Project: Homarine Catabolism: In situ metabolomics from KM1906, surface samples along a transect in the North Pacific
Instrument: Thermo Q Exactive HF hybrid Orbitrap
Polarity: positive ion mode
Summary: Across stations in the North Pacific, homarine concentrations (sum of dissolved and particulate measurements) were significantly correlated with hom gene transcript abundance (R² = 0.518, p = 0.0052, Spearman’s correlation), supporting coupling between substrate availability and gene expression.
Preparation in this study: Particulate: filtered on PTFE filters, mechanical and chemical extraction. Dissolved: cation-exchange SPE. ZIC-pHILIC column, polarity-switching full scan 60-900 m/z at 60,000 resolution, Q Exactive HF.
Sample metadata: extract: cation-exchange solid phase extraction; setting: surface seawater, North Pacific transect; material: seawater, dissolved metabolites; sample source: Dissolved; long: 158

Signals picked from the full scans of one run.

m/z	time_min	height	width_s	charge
254.823	9.29	2.2e4	27	-
120.102	9.29	2.0e4	27	-
194.045	9.29	1.9e4	16	-
416.216	9.31	1.7e4	15	-
129.102	9.31	1.6e4	9	-
150.091	9.31	1.6e4	11	-
140.903	9.32	4.2e4	32	-
198.862	9.32	3.2e4	30	-
407.953	9.32	2.6e4	14	-
69.045	9.32	2.4e4	30	-
436.342	9.32	1.6e4	16	-
138.906	9.34	5.1e4	31	-
196.865	9.34	3.2e4	20	-
232.060	9.34	2.0e4	18	-
98.091	9.34	1.7e4	8	-
516.804	9.35	1.8e4	7	-
217.118	9.35	1.7e4	25	-
152.071	9.37	7.1e4	26	-
351.991	9.38	4.1e4	33	-
191.948	9.38	4.0e4	15	-
148.039	9.38	1.6e4	21	-
189.950	9.40	4.1e4	17	-
115.050	9.40	3.4e4	21	-
133.061	9.40	2.2e4	30	-
200.968	9.40	1.9e4	33	-
353.936	9.42	1.9e4	10	-
87.064	9.42	1.8e4	9	-
574.853	9.42	1.6e4	9	-
155.118	9.43	1.6e4	9	-
276.895	9.45	3.7e4	9	-
458.846	9.45	2.6e4	19	-
476.856	9.45	2.2e4	9	-
227.264	9.45	2.0e4	31	-
145.061	9.45	2.0e4	18	-
369.135	9.45	1.9e4	19	-
156.149	9.45	1.7e4	11	-
336.861	9.46	2.2e4	10	-
206.102	9.46	1.7e4	11	-
142.086	9.48	1.6e4	15	-
360.180	9.50	1.9e4	40	-
390.964	9.50	1.7e4	16	-
230.175	9.51	2.1e4	21	-
136.062	9.51	1.7e4	19	-
166.086	9.53	4.1e4	25	-
141.954	9.53	1.6e4	15	-
175.108	9.53	1.6e4	10	-
356.279	9.54	1.9e4	12	-
340.348	9.54	1.7e4	17	-
241.004	9.54	1.7e4	28	-
148.097	9.56	3.8e4	26	-
75.094	9.56	2.2e4	35	-
479.864	9.56	1.8e4	5	-
209.013	9.56	1.8e4	18	-
477.869	9.58	2.0e4	45	-
284.295	9.58	2.0e4	36	-
473.897	9.58	1.9e4	25	-
151.042	9.58	1.7e4	12	-
225.087	9.58	1.6e4	6	-
156.991	9.59	2.8e4	89	-
249.185	9.59	1.9e4	35	-
230.916	9.62	2.8e4	76	-
202.144	9.62	1.9e4	7	-
167.045	9.62	1.7e4	16	-
216.066	9.64	1.9e4	22	-
140.037	9.64	1.8e4	7	-
253.028	9.65	2.9e4	14	-
123.117	9.65	2.4e4	26	-
74.024	9.65	2.0e4	11	-
226.035	9.65	1.6e4	8	-
124.100	9.65	1.6e4	6	-
247.049	9.67	2.7e4	17	-
102.055	9.67	2.2e4	28	-
122.081	9.67	1.7e4	26	-
154.086	9.67	1.6e4	18	-
708.511	9.67	1.6e4	16	-
188.128	9.67	1.6e4	35	-
151.061	9.69	9.3e4	18	-
188.035	9.69	5.5e4	17	-
212.033	9.69	3.3e4	26	-
166.975	9.69	1.7e4	11	-
184.034	9.69	1.6e4	10	-
213.036	9.70	1.1e5	16	-
400.973	9.70	2.8e4	18	-
82.053	9.70	2.8e4	70	-
107.061	9.70	2.3e4	51	-
188.092	9.70	1.9e4	21	-
136.021	9.72	9.1e4	122	-
114.055	9.72	2.7e4	19	-
227.266	9.72	2.3e4	9	-
117.139	9.72	1.8e4	36	-
416.373	9.72	1.7e4	20	-
118.123	9.73	5.3e4	856	-
207.028	9.73	2.3e4	18	-
353.936	9.73	1.9e4	33	-
71.050	9.73	1.8e4	8	-
182.048	9.75	3.4e4	37	-
422.955	9.75	2.2e4	12	-
171.102	9.75	2.1e4	31	-
170.154	9.75	1.8e4	52	-
553.870	9.75	1.6e4	8	-
151.096	9.76	2.5e4	19	-
430.024	9.76	1.7e4	10	-
230.175	9.78	2.1e4	10	-
314.147	9.78	1.9e4	59	-
72.045	9.78	1.7e4	21	-
130.159	9.80	1.1e5	192	-
187.144	9.80	7.1e4	18	-
179.074	9.80	3.9e4	13	-
214.984	9.80	2.8e4	28	-
113.060	9.80	2.1e4	97	-
73.029	9.80	1.9e4	12	-
261.144	9.80	1.7e4	16	-
63.027	9.81	7.6e4	16	-
313.996	9.81	4.6e4	157	-
274.932	9.81	2.4e4	24	-
95.019	9.81	2.3e4	78	-
174.112	9.81	2.1e4	84	-
140.107	9.81	2.0e4	30	-
139.075	9.81	1.7e4	21	-
155.118	9.81	1.7e4	41	-
60.058	9.83	5.6e4	162	-
266.100	9.83	3.1e4	67	-
77.039	9.83	3.0e4	33	-
134.641	9.83	2.6e4	14	-
396.395	9.83	2.4e4	26	-
273.144	9.83	2.3e4	17	-
223.960	9.83	2.1e4	17	-
228.123	9.83	1.9e4	36	-
182.081	9.83	1.9e4	19	-
128.071	9.83	1.6e4	7	-
213.160	9.84	2.3e4	42	-
390.964	9.84	2.2e4	8	-
130.050	9.84	2.2e4	12	-
436.342	9.84	2.1e4	60	-
200.968	9.84	2.1e4	23	-
227.200	9.84	2.0e4	9	-
161.092	9.84	1.8e4	22	-
106.053	9.84	1.8e4	29	-
102.067	9.84	1.7e4	10	-
200.128	9.84	1.7e4	10	-
398.913	9.84	1.7e4	11	-
133.061	9.84	1.6e4	8	-
178.107	9.86	4.8e4	24	-
196.060	9.86	3.7e4	14	-
227.263	9.86	3.0e4	20	-
288.289	9.86	2.5e4	75	-
136.076	9.86	2.3e4	19	-
109.076	9.86	2.2e4	128	-
142.086	9.86	1.9e4	28	-
105.068	9.86	1.8e4	55	-
88.022	9.86	1.8e4	22	-
224.113	9.87	3.0e4	18	-
244.060	9.87	2.6e4	26	-
216.066	9.87	2.3e4	24	-
123.117	9.87	2.3e4	6	-
130.123	9.87	1.9e4	28	-
358.877	9.87	1.9e4	32	-
182.044	9.87	1.8e4	11	-
146.980	9.89	7.6e4	255	-
143.045	9.89	6.9e4	14	-
256.059	9.89	2.4e4	29	-
186.185	9.89	2.1e4	37	-
216.159	9.89	1.7e4	15	-
160.133	9.90	4.7e4	15	-
100.040	9.90	4.1e4	18	-
271.129	9.90	3.6e4	16	-
147.080	9.90	1.9e4	68	-
137.082	9.90	1.9e4	37	-
126.091	9.90	1.8e4	43	-
145.097	9.90	1.8e4	28	-
332.185	9.90	1.7e4	24	-
99.092	9.90	1.6e4	25	-
107.967	9.92	3.2e4	104	-
188.027	9.92	2.0e4	21	-
131.082	9.92	1.8e4	33	-
129.091	9.92	1.6e4	20	-
147.076	9.93	3.1e4	20	-
278.202	9.93	1.8e4	6	-
210.076	9.93	1.7e4	15	-
246.099	9.93	1.6e4	6	-
253.005	9.95	2.7e4	15	-
399.109	9.95	2.5e4	58	-
144.102	9.95	1.9e4	14	-
154.050	9.96	8.2e4	13	-
149.117	9.96	2.1e4	151	-
360.180	9.96	1.9e4	35	-
297.973	9.96	1.6e4	14	-
212.165	9.96	1.6e4	6	-
299.067	9.98	2.0e4	12	-
123.117	9.98	2.0e4	8	-
356.279	9.98	1.8e4	23	-
183.102	9.98	1.7e4	50	-
680.480	9.98	1.7e4	7	-
291.965	9.98	1.6e4	13	-
230.065	9.99	2.1e4	77	-
186.149	9.99	2.0e4	6	-
136.039	9.99	2.0e4	12	-
343.154	9.99	1.8e4	16	-
158.117	10.01	1.9e4	78	-
218.139	10.01	1.8e4	16	-
